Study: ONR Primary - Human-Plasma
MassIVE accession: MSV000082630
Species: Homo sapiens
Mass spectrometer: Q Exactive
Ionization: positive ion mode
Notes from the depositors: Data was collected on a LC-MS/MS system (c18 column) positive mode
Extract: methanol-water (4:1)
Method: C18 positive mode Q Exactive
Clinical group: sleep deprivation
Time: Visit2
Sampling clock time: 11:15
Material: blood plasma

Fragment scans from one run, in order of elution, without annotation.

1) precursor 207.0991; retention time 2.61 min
mz,RelativeIntensity
84.9596,66
120.9807,11
125.9862,6
143.9967,29
191.8099,6
207.0990,100

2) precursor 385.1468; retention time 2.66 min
mz,RelativeIntensity
179.1952,3
187.2103,3
220.1335,19
339.9773,4
385.1465,100

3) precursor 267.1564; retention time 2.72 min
mz,RelativeIntensity
117.0570,12
118.0605,2
143.0731,8
163.0747,2
189.1625,2
224.9737,3
225.9685,35
267.1561,100

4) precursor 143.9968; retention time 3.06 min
mz,RelativeIntensity
78.9972,5
84.9598,100
97.0076,31
102.9702,25
120.0236,59
120.9807,12
121.9660,7
122.0192,92

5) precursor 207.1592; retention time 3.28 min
mz,RelativeIntensity
84.9598,100
102.9704,26
120.9810,7
125.9863,13
143.9971,45
149.0596,7
162.0073,4
167.7931,3

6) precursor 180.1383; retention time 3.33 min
mz,RelativeIntensity
56.9653,100
90.9477,3
97.9913,41
113.9637,8
116.0018,47
116.9718,30
134.0124,35
139.9875,10
152.0233,3
155.9749,4
156.9694,4
180.1380,59

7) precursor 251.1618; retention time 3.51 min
mz,RelativeIntensity
58.0330,6
59.0497,7
108.0810,6
133.9913,7
220.1312,11
229.0730,9
251.1615,100

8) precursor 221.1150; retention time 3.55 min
mz,RelativeIntensity
63.0222,2
63.0255,3
84.9596,3
90.9766,5
116.0019,5
138.9585,4
156.9697,12
221.1147,100

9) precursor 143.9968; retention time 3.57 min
mz,RelativeIntensity
60.9581,5
79.0180,7
84.9598,89
97.0076,28
102.0130,5
102.9702,21
120.0236,55
120.9809,10
121.9660,6
122.0192,100

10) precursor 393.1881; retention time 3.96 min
mz,RelativeIntensity
56.0415,3
135.0808,51
209.1172,100
288.0837,4
393.1886,24

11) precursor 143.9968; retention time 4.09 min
mz,RelativeIntensity
60.9581,5
79.0181,6
84.9598,80
97.0076,19
102.0127,5
102.9702,18
120.0236,45
120.9807,8
121.9661,5
122.0192,100

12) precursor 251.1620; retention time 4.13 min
mz,RelativeIntensity
137.9386,13
232.1701,100
233.1643,89
251.1610,67

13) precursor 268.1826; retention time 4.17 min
mz,RelativeIntensity
83.0215,50
87.8881,6
207.1467,96
208.1507,11
222.1884,6
225.1118,25
268.1815,100

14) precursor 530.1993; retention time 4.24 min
mz,RelativeIntensity
164.9207,7
172.9429,42
190.9529,38
195.9585,37
213.9688,16
321.8380,8
425.1301,45
443.1404,100
452.0391,7
494.2984,7

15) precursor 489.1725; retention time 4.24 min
mz,RelativeIntensity
56.9653,4
172.9427,34
190.9526,27
195.9588,5
213.9695,5
327.1629,16
345.1738,7
363.1849,7
407.1191,7
425.1291,32
443.1404,100
444.1455,6
454.8862,4

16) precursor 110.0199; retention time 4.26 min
mz,RelativeIntensity
67.0545,10
72.9373,5
77.9988,6
87.0040,100
96.0092,15

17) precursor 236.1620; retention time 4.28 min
mz,RelativeIntensity
59.8931,3
93.0700,5
115.8476,3
218.1903,100
224.0158,3
236.1628,19

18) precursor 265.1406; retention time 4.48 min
mz,RelativeIntensity
52.9781,4
57.0747,5
73.0312,5
83.0605,7
174.0113,6
241.0714,6
248.2008,11
265.1403,100

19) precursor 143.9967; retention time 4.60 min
mz,RelativeIntensity
56.9653,7
60.9581,5
62.9294,6
70.0128,5
79.0180,49
84.9597,64
88.0232,32
97.0076,19
102.9702,21
120.0235,35
120.9806,9
121.9660,40
122.0191,100

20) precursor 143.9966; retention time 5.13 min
mz,RelativeIntensity
62.9295,15
70.0127,4
79.0180,39
84.9597,70
88.0231,32
97.0076,18
102.9702,17
103.0542,4
103.9555,11
120.0234,31
120.9651,10
120.9809,8
121.9660,99
122.0191,100
128.0620,9

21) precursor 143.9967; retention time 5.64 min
mz,RelativeIntensity
56.9653,8
60.9581,10
62.9294,15
70.0129,11
79.0180,64
84.9597,73
88.0232,53
97.0077,15
97.0287,3
102.9702,16
103.9554,4
120.0235,28
120.9649,12
120.9809,11
121.9661,100
122.0191,94

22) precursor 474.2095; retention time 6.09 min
mz,RelativeIntensity
387.1506,18
405.1613,100
405.2151,4
406.1638,14
423.1716,18
428.1785,12

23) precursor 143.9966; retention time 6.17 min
mz,RelativeIntensity
56.9653,11
60.9580,5
62.9294,20
70.0129,4
79.0179,46
84.9597,46
88.0231,44
97.0074,11
102.9703,10
103.9554,4
120.0235,18
120.9647,11
121.9660,100
122.0190,72

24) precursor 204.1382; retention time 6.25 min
mz,RelativeIntensity
72.9373,7
113.9636,100
131.9742,56
154.9902,6
204.1382,77

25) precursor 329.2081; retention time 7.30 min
mz,RelativeIntensity
83.0086,5
120.8592,5
208.8819,8
226.8936,10
264.8724,29
282.8832,7
329.2079,100

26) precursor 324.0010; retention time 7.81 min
mz,RelativeIntensity
62.0824,4
158.9587,15
181.9513,9
196.9377,6
196.9981,26
198.9532,10
212.9690,22
237.9992,7
239.0086,20
251.9814,6
264.9878,100
265.9910,6
280.0116,4
281.9907,9
282.9995,8
324.0003,21

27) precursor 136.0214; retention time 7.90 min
mz,RelativeIntensity
70.9421,3
91.0540,3
94.8997,2
95.0858,2
107.0490,2
107.0857,8
109.0763,7
121.0886,4
136.0215,100

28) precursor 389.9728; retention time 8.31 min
mz,RelativeIntensity
56.0529,4
110.0275,5
129.0868,5
132.0030,59
146.0189,29
149.8988,8
204.9410,13
218.9562,10
229.2088,5
247.9851,7
251.9939,7
253.0238,9
267.7616,5
273.9617,29
279.0038,36
291.9724,100
301.9937,44
321.9826,33
345.9843,50
389.9735,31

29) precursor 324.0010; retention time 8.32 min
mz,RelativeIntensity
68.0478,4
80.9483,9
82.0267,4
87.9858,5
107.0580,8
112.9294,5
129.9311,6
158.9590,20
164.0067,4
181.9508,7
196.9387,7
196.9979,25
198.9534,27
212.9702,9
238.0001,16
239.0089,27
264.9880,100
265.9906,5
281.9907,5
282.9986,7
324.0014,27

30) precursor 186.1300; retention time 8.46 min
mz,RelativeIntensity
58.0653,3
88.0216,16
120.9647,4
122.9643,17
145.9803,5
154.9531,3
186.1274,100

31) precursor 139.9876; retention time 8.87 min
mz,RelativeIntensity
57.9352,16
72.9373,4
74.0966,26
98.9612,6
116.9718,100
139.9879,3

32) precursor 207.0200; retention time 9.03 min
mz,RelativeIntensity
113.9637,3
115.9640,100
116.9724,5
133.9745,37
156.9907,3
165.9911,7
184.0012,12

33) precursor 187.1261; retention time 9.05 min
mz,RelativeIntensity
83.0854,10
88.0215,48
122.9643,100
145.9801,21
154.9541,9
187.1233,60

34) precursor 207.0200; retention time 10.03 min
mz,RelativeIntensity
115.9639,100
116.9718,4
133.9745,35
156.9903,4
165.9912,4
184.0014,10

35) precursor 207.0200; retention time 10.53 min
mz,RelativeIntensity
115.9640,100
116.9720,5
133.9744,39
165.9907,6
184.0014,10

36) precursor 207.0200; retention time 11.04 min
mz,RelativeIntensity
115.9640,100
116.9718,5
133.9744,38
184.0009,10

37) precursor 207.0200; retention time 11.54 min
mz,RelativeIntensity
115.9640,100
133.9745,44
156.9907,4
165.9906,8
184.0017,14

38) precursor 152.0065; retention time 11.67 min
mz,RelativeIntensity
88.0042,100
89.0022,9
97.0095,63
97.0965,7
98.0065,8
100.0137,32
111.0206,11
115.9638,16
133.9744,10
138.9800,9

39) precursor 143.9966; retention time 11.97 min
mz,RelativeIntensity
56.9652,16
60.9581,13
61.9281,7
62.9294,16
70.0128,12
79.0180,100
84.9597,90
88.0231,73
97.0075,13
97.0282,3
102.9702,22
103.9554,10
116.9715,5
118.9673,5
119.9679,4
120.0236,16
120.9649,31
120.9806,10
121.9661,81
122.0191,73
134.0124,3

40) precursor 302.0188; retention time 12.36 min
mz,RelativeIntensity
70.0653,19
71.9293,7
72.9375,11
90.9476,14
97.0758,5
99.0915,4
99.9483,4
101.9631,4
102.0547,5
112.0994,100
130.9663,4
132.9452,5
133.0085,4
156.0896,5
157.0059,5
237.9082,4
248.7288,4
256.0328,4
256.8847,7
302.0186,8
